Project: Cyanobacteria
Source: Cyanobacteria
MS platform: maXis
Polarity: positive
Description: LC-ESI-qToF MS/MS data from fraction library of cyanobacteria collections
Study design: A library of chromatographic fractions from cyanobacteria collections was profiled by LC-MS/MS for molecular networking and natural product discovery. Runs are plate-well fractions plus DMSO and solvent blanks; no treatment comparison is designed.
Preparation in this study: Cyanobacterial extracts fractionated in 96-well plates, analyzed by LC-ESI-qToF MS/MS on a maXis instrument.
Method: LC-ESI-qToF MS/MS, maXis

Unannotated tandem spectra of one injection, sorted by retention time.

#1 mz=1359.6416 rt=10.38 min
635.3142 15
657.3038 100
658.3083 57
659.3047 19
679.2995 38
697.3082 14
723.5398 17
724.5346 12
725.3044 43
726.2881 14

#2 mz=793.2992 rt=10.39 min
162.1058 7
226.9528 10
239.1311 7
407.2245 9
428.3136 9
452.2802 8
657.3047 100
658.2994 53
659.3186 11
790.4502 8

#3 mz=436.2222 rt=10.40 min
125.0292 34
138.0383 100
152.0536 36
206.0996 29
246.1318 56
247.1420 24
249.1401 23
263.1564 44
278.1049 66
280.1180 21

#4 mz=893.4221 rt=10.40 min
261.1335 15
409.2260 28
410.2361 17
441.1987 44
443.2148 30
474.1788 28
475.1887 100
476.1960 39
485.3621 22
507.1592 17

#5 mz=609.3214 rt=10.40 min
150.1283 39
449.2343 35
476.2217 44
477.2193 32
489.2267 40
504.2558 29
549.2884 97
550.2847 44
577.2844 100
578.2813 100

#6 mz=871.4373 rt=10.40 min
246.1315 26
247.1400 23
263.1570 33
278.1039 100
279.1091 21
387.2467 57
388.2486 20
452.1946 35
453.2012 37
454.1897 24

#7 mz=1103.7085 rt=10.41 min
228.9480 9
469.2949 9
577.2850 10
592.8129 9
599.2775 9
635.3149 13
636.3246 17
657.3043 100
658.3059 49
659.3070 19

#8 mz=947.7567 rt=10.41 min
155.0984 11
200.9534 11
315.2280 21
316.2222 12
480.5454 11
483.3990 11
485.3598 100
486.3622 25
657.3130 29
658.3083 12

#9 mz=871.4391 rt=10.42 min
246.1337 46
247.1374 26
263.1570 29
278.1059 100
312.0738 27
387.2436 59
388.2554 27
419.2187 27
452.2001 26
454.1928 27

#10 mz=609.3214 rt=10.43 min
150.1290 57
243.1775 44
449.2244 43
476.2197 60
549.2853 65
550.2970 37
577.2812 100
578.2787 91
606.8928 37
607.3242 35

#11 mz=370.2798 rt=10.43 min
133.0910 19
199.9667 19
221.0666 19
222.0082 17
280.3128 16
303.1011 16
303.1461 16
304.0682 19
368.3538 26
368.4245 100

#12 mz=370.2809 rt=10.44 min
165.0781 21
186.1888 23
260.0804 23
268.2739 20
283.2664 21
305.2172 25
315.1854 22
367.3477 19
368.3584 21
368.4245 100

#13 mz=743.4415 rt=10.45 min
158.9640 78
226.9537 81
248.1444 100
279.0934 74
374.2675 69
407.2024 86
421.1787 91
439.1884 70
441.1960 66
655.3853 81

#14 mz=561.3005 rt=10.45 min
445.2476 30
460.2257 29
461.2297 29
474.2432 58
505.2646 25
533.2537 100
534.2555 66
535.2720 32
547.2764 27
559.3997 42

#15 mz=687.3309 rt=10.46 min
405.1276 100
509.1927 98
541.2238 84
542.2151 90
556.2490 99
557.2484 95
587.2584 89
656.2902 82
657.3016 99
684.4456 96

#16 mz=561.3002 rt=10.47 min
435.2525 40
447.2158 36
461.2354 19
505.2589 26
517.2565 19
533.2535 100
534.2522 45
535.2704 59
535.2962 41
536.3099 20

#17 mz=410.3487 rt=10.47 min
137.0560 81
137.0832 83
167.1102 100
199.1434 78
297.2206 81
341.1684 83
343.1247 76
371.1715 84
377.1942 88
393.3440 84

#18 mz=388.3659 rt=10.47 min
105.0689 100
106.0934 43
122.0928 41
135.1136 36
176.0715 37
196.7698 37
265.9619 37
284.3087 40
346.3174 37
371.2354 41

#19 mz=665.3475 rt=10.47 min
474.2387 11
549.2841 14
559.2656 100
560.2721 28
587.2590 28
588.2616 13
633.2990 32
634.3007 26
663.4327 13
663.4750 18

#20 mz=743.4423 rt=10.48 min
226.9546 74
257.0891 84
270.1314 76
278.1064 81
279.1057 65
393.1942 81
417.1968 71
439.1788 100
705.4066 65
741.3855 66

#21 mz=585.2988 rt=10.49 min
144.0915 50
152.1167 50
279.1775 49
364.2664 48
425.2053 49
453.9440 50
538.2289 83
582.4108 64
582.8913 83
583.2662 100

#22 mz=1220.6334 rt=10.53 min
563.3008 34
564.3064 20
585.2845 53
586.2858 24
587.2848 14
607.2640 8
654.2776 7
657.3033 100
658.3047 42
659.3087 25

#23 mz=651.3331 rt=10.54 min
463.2122 38
477.2396 18
564.2714 19
577.2883 17
578.2848 97
579.2927 40
585.2832 100
586.2858 37
607.2636 19
649.4625 20

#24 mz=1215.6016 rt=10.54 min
563.2988 82
564.3021 37
565.3107 11
585.2844 80
586.2854 37
607.2610 13
651.3108 50
652.3226 22
657.3010 100
658.3083 38

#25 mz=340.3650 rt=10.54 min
171.0318 69
177.1133 100
242.2289 91
254.0900 72
262.2184 76
297.0973 72
301.1969 72
303.3121 69
338.2791 87

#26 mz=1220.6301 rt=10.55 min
563.3016 20
585.2826 47
586.2879 40
587.2940 9
607.2635 12
608.2704 11
657.3013 100
658.3048 37
659.3166 21
660.3146 9

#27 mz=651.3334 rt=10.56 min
429.2548 16
478.2318 15
578.2922 30
579.2936 26
580.2866 14
585.2812 100
586.2880 45
608.2657 17
649.3480 18
649.4494 18

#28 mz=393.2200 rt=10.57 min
204.0328 70
204.1010 81
241.0660 100
254.0773 79
273.0885 70
330.6966 98
339.1797 82
352.2179 72
356.2055 72
391.2544 81

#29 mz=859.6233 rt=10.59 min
226.9566 6
409.2227 4
441.2348 4
441.2962 100
442.3019 27
443.3064 8
475.1951 3
477.2087 6
585.2852 4
856.5944 4

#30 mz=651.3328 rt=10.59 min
547.2665 26
575.2977 37
576.3126 20
577.3204 21
578.3001 19
585.2850 15
648.4238 15
649.3411 100
649.4509 29
651.3256 34
